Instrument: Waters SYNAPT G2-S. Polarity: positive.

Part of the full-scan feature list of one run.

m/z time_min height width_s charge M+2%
421.354 22.22 2.5e2 4 - -
385.284 22.22 3.8e2 6 - -
198.156 22.22 2.2e2 6 - -
504.416 22.22 2.1e2 13 - -
333.328 22.23 4.2e2 6 - -
124.023 22.23 3.2e2 8 - -
159.997 22.23 2.4e2 9 - -
716.536 22.23 2.2e2 5 - -
125.105 22.23 2.2e2 22 - -
843.104 22.23 3.3e2 3 - -
320.566 22.23 3.0e2 4 - -
559.363 22.23 2.6e2 8 - -
812.127 22.23 2.0e2 4 - -
380.331 22.24 2.5e2 2 - -
351.897 22.24 2.5e2 4 - -
442.275 22.24 2.3e2 1 - -
546.388 22.24 3.7e2 2 - -
330.246 22.24 3.2e2 2 - -
314.875 22.24 3.1e2 2 - -
492.274 22.24 3.0e2 2 - -
483.398 22.24 2.2e2 6 - -
386.740 22.25 2.6e2 2 - -
504.318 22.25 2.3e2 3 - -
195.119 22.26 2.7e2 5 - -
438.371 22.26 2.6e2 3 - -
331.206 22.26 3.7e2 4 2 -
337.279 22.26 3.4e2 5 - -
343.222 22.26 3.2e2 2 - -
590.413 22.26 2.5e2 7 - -
295.219 22.27 2.2e2 3 - -
514.284 22.27 2.1e2 12 - -
559.315 22.27 2.6e2 4 - -
843.609 22.27 2.4e2 2 - -
854.088 22.27 2.4e2 2 - -
369.234 22.27 2.0e2 1 - -
448.245 22.27 3.5e2 1 - -
487.350 22.27 2.9e2 2 - -
308.701 22.27 2.5e2 4 - -
438.367 22.28 3.2e2 7 - -
463.296 22.28 2.1e2 2 - -
306.218 22.28 2.0e2 2 - -
315.212 22.28 2.6e2 2 - -
827.139 22.28 3.3e2 5 - -
659.500 22.28 2.9e2 2 - -
761.506 22.28 2.5e2 4 - -
848.064 22.28 2.4e2 3 - -
515.233 22.28 2.1e2 3 - -
960.042 22.29 3.2e2 3 - -
309.321 22.29 3.2e2 5 - -
590.417 22.29 2.9e2 4 - -
283.210 22.29 3.4e2 2 - -
533.251 22.29 2.3e2 2 - -
806.052 22.29 2.3e2 5 - -
444.338 22.29 2.2e2 3 - -
864.089 22.29 2.1e2 2 - -
769.106 22.30 3.1e2 1 - -
535.208 22.30 2.8e2 2 - -
843.099 22.30 2.6e2 3 - -
504.412 22.30 2.4e2 1 - -
868.091 22.30 2.2e2 5 - -
351.894 22.30 2.2e2 2 - -
333.327 22.30 3.8e2 7 - -
848.113 22.30 2.3e2 9 - -
320.565 22.30 2.3e2 2 - -
502.362 22.31 2.1e2 3 - -
847.123 22.31 4.1e2 3 - -
421.353 22.31 2.9e2 5 - -
540.435 22.31 2.8e2 3 - -
811.120 22.31 2.7e2 7 - -
104.990 22.31 2.5e2 2 - -
446.267 22.31 2.5e2 1 - -
906.040 22.31 2.4e2 2 - -
314.876 22.31 3.5e2 3 - -
826.115 22.31 3.2e2 2 - -
504.310 22.31 2.5e2 5 - -
443.330 22.31 2.4e2 3 - -
99.977 22.32 2.3e2 3 - -
338.354 22.33 2.7e2 3 - -
461.264 22.33 2.3e2 7 - -
330.249 22.33 2.8e2 15 - -
421.343 22.34 2.3e2 3 - -
315.207 22.34 2.1e2 3 - -
377.319 22.34 2.1e2 3 - -
761.495 22.35 2.6e2 6 - -
864.076 22.35 2.2e2 1 1 -
304.292 22.35 2.1e2 2 - -
157.167 22.36 4.0e2 5 - -
615.474 22.36 3.5e2 5 - -
514.279 22.36 2.6e2 3 - -
532.749 22.36 2.2e2 1 - -
283.211 22.37 4.2e2 3 - -
513.302 22.37 2.5e2 4 - -
330.244 22.37 2.2e2 5 - -
325.351 22.37 3.7e2 8 - -
527.422 22.37 3.3e2 9 - -
431.544 22.38 2.8e2 2 - -
198.156 22.38 2.4e2 8 - -
271.308 22.38 2.2e2 6 - -
483.397 22.39 3.2e2 5 - -
313.894 22.39 3.1e2 2 - -
240.983 22.39 2.8e2 1 - -
369.235 22.39 2.7e2 6 - -
448.243 22.39 2.0e2 10 - -
820.575 22.39 2.2e2 2 - -
571.452 22.39 4.0e2 4 - -
306.219 22.39 2.9e2 4 - -
514.224 22.39 2.5e2 1 - -
628.495 22.39 2.2e2 2 - -
388.169 22.39 2.0e2 3 - -
230.244 22.40 4.0e2 4 - -
415.257 22.40 3.3e2 4 - -
443.324 22.40 2.6e2 5 - -
769.113 22.40 2.6e2 6 - -
896.064 22.40 2.5e2 2 - -
860.107 22.40 2.8e2 5 - -
199.177 22.40 2.2e2 5 - -
702.522 22.41 2.3e2 5 - -
291.217 22.41 4.2e2 8 - -
325.205 22.41 3.8e2 3 - -
125.105 22.41 2.2e2 7 - -
526.425 22.45 4.2e2 4 - -
315.212 22.45 3.5e2 1 - -
309.320 22.45 2.6e2 13 - -
849.103 22.45 2.2e2 5 - -
333.328 22.46 3.9e2 8 - -
438.044 22.46 3.3e2 3 - -
438.369 22.46 3.4e2 5 - -
129.100 22.46 3.0e2 6 - -
868.085 22.46 2.5e2 7 - -
142.033 22.46 2.3e2 6 - -
314.876 22.46 4.2e2 4 - -
852.122 22.46 4.0e2 5 - -
885.571 22.46 3.0e2 3 - -
672.508 22.47 4.3e2 2 - -
239.144 22.47 2.9e2 4 - -
308.701 22.47 2.2e2 8 2 -
761.498 22.48 2.4e2 3 - -
880.091 22.48 4.3e2 7 - -
875.065 22.48 4.0e2 2 - -
492.272 22.48 3.3e2 10 - -
855.610 22.48 3.1e2 4 - -
847.121 22.48 2.4e2 11 - -
855.600 22.50 3.9e2 6 - -
918.037 22.50 2.9e2 3 - -
319.279 22.50 2.8e2 3 - -
291.554 22.50 2.8e2 3 - -
456.516 22.50 2.4e2 7 - -
335.336 22.51 4.2e2 1 - -
333.328 22.51 3.9e2 4 - -
776.553 22.51 2.9e2 3 - -
628.479 22.51 2.7e2 4 - -
331.708 22.51 2.1e2 10 - -
278.541 22.51 2.1e2 3 - -
477.253 22.51 2.1e2 1 - -
874.573 22.51 3.3e2 2 - -
559.316 22.51 2.1e2 4 - -
301.277 22.52 3.1e2 2 - -
320.568 22.52 3.1e2 16 - -
483.398 22.52 3.0e2 6 - -
129.100 22.52 2.7e2 2 - -
532.747 22.52 2.5e2 9 - -
314.874 22.53 3.2e2 7 - -
171.147 22.53 2.7e2 3 - -
885.064 22.54 3.5e2 2 - -
896.064 22.54 3.3e2 3 - -
438.546 22.54 3.2e2 4 - -
330.247 22.54 3.2e2 3 - -
244.259 22.54 2.1e2 6 - -
866.602 22.54 2.0e2 5 - -
337.277 22.55 3.6e2 4 - -
504.318 22.55 2.4e2 5 - -
305.888 22.56 2.8e2 2 - -
716.534 22.56 2.3e2 9 - -
546.391 22.56 2.0e2 4 - -
415.252 22.56 3.5e2 5 - -
386.737 22.56 2.2e2 3 - -
325.205 22.56 3.0e2 6 - -
342.717 22.56 2.6e2 1 - -
352.228 22.56 2.1e2 7 - -
291.217 22.57 3.2e2 1 - -
972.042 22.58 2.6e2 2 - -
444.339 22.58 2.3e2 8 - -
890.081 22.58 2.3e2 3 - -
853.129 22.58 2.1e2 5 - -
504.414 22.58 3.4e2 4 - -
448.245 22.58 3.1e2 4 - -
862.140 22.58 2.1e2 2 - -
299.335 22.58 3.9e2 4 - -
843.285 22.58 3.8e2 1 - -
880.079 22.58 2.6e2 3 - -
124.022 22.58 2.6e2 14 - -
531.308 22.58 2.3e2 2 - -
195.119 22.58 2.3e2 4 - -
244.638 22.58 2.2e2 1 - -
452.384 22.58 2.1e2 5 - -
333.326 22.60 3.8e2 7 - -
139.120 22.60 3.7e2 4 - -
862.072 22.60 2.8e2 4 - -
351.897 22.60 2.5e2 4 - -
492.277 22.60 2.1e2 3 - -
